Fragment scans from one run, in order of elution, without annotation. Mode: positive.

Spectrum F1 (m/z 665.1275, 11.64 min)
x=87.046 y=480
x=158.966 y=768
x=226.954 y=999
x=331.212 y=281
x=380.249 y=276
x=389.257 y=474
x=409.270 y=398
x=438.291 y=453
x=447.300 y=510
x=495.269 y=371
x=496.332 y=335
x=505.334 y=305
x=551.336 y=281
x=563.380 y=347

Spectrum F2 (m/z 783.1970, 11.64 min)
x=87.046 y=240
x=117.095 y=77
x=200.124 y=52
x=203.130 y=108
x=226.954 y=201
x=229.144 y=59
x=233.175 y=45
x=261.174 y=65
x=475.287 y=65
x=764.195 y=67
x=764.528 y=62
x=764.864 y=60
x=780.519 y=68
x=783.198 y=999

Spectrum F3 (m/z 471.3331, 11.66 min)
x=468.546 y=46
x=471.335 y=999

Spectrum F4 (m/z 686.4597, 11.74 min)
x=87.045 y=143
x=203.132 y=57
x=226.952 y=57
x=261.172 y=25
x=351.241 y=30
x=417.245 y=32
x=533.332 y=31
x=667.462 y=42
x=667.796 y=27
x=670.785 y=29
x=671.126 y=30
x=683.457 y=25
x=684.954 y=21
x=686.459 y=999

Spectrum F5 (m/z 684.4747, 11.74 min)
x=87.044 y=999
x=117.092 y=384
x=175.134 y=265
x=203.131 y=478
x=216.926 y=275
x=226.954 y=665
x=371.249 y=246
x=389.247 y=224
x=417.248 y=267
x=438.294 y=228
x=626.924 y=215
x=670.796 y=306
x=671.460 y=279
x=681.247 y=246

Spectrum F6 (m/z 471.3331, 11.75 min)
x=132.991 y=49
x=135.002 y=46
x=468.539 y=49
x=471.333 y=999

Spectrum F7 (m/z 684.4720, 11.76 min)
x=87.045 y=999
x=117.092 y=304
x=158.966 y=216
x=200.122 y=277
x=203.129 y=311
x=226.955 y=329
x=261.172 y=215
x=319.218 y=227
x=417.246 y=240
x=429.285 y=215
x=475.291 y=211
x=670.778 y=189
x=671.129 y=461
x=684.468 y=252

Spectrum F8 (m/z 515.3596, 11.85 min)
x=90.979 y=104
x=106.950 y=41
x=107.967 y=65
x=158.967 y=78
x=175.037 y=99
x=226.955 y=102
x=469.318 y=43
x=515.358 y=999

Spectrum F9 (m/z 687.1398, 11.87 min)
x=87.045 y=57
x=117.093 y=33
x=389.258 y=45
x=438.289 y=43
x=447.295 y=59
x=467.313 y=44
x=496.338 y=55
x=496.831 y=37
x=505.338 y=44
x=563.381 y=36
x=621.419 y=52
x=679.465 y=52
x=685.441 y=35
x=687.140 y=999

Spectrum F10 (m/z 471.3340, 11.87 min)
x=135.006 y=70
x=158.967 y=50
x=471.332 y=999

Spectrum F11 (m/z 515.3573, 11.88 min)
x=107.967 y=67
x=158.967 y=150
x=226.953 y=84
x=243.941 y=36
x=469.314 y=55
x=515.357 y=999

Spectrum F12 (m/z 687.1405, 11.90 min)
x=87.046 y=51
x=117.092 y=69
x=175.137 y=45
x=313.201 y=38
x=380.246 y=59
x=389.254 y=48
x=409.270 y=52
x=438.287 y=75
x=447.294 y=49
x=467.312 y=48
x=525.361 y=39
x=621.421 y=36
x=685.441 y=37
x=687.140 y=999

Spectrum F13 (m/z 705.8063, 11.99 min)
x=87.045 y=126
x=90.977 y=63
x=145.088 y=40
x=158.966 y=166
x=203.129 y=52
x=226.953 y=725
x=227.956 y=35
x=261.167 y=40
x=362.931 y=117
x=430.918 y=46
x=686.809 y=128
x=687.143 y=153
x=687.467 y=46
x=705.808 y=999

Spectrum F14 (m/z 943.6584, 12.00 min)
x=226.954 y=89
x=265.251 y=86
x=266.258 y=46
x=283.265 y=79
x=309.282 y=999
x=310.287 y=296
x=920.634 y=78
x=920.962 y=84
x=921.639 y=52
x=926.650 y=40
x=941.323 y=77
x=941.654 y=62
x=942.006 y=63
x=943.653 y=458

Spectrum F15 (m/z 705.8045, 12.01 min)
x=87.045 y=168
x=90.977 y=33
x=158.966 y=138
x=200.123 y=53
x=203.130 y=45
x=226.953 y=520
x=362.927 y=69
x=597.388 y=34
x=686.807 y=136
x=687.143 y=101
x=687.481 y=52
x=690.130 y=50
x=690.461 y=36
x=705.804 y=999

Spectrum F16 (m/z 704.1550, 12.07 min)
x=87.045 y=210
x=158.966 y=300
x=200.124 y=79
x=203.127 y=71
x=226.953 y=999
x=294.942 y=41
x=362.930 y=101
x=417.250 y=41
x=430.919 y=40
x=533.324 y=45
x=568.375 y=41
x=669.431 y=43
x=690.140 y=96
x=690.459 y=56

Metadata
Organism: Mus musculus
Acquired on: maXis
Study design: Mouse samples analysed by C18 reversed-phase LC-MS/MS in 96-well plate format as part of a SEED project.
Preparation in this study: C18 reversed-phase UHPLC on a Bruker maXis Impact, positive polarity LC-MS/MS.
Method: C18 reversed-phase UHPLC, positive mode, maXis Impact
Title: SEED - select analysis files
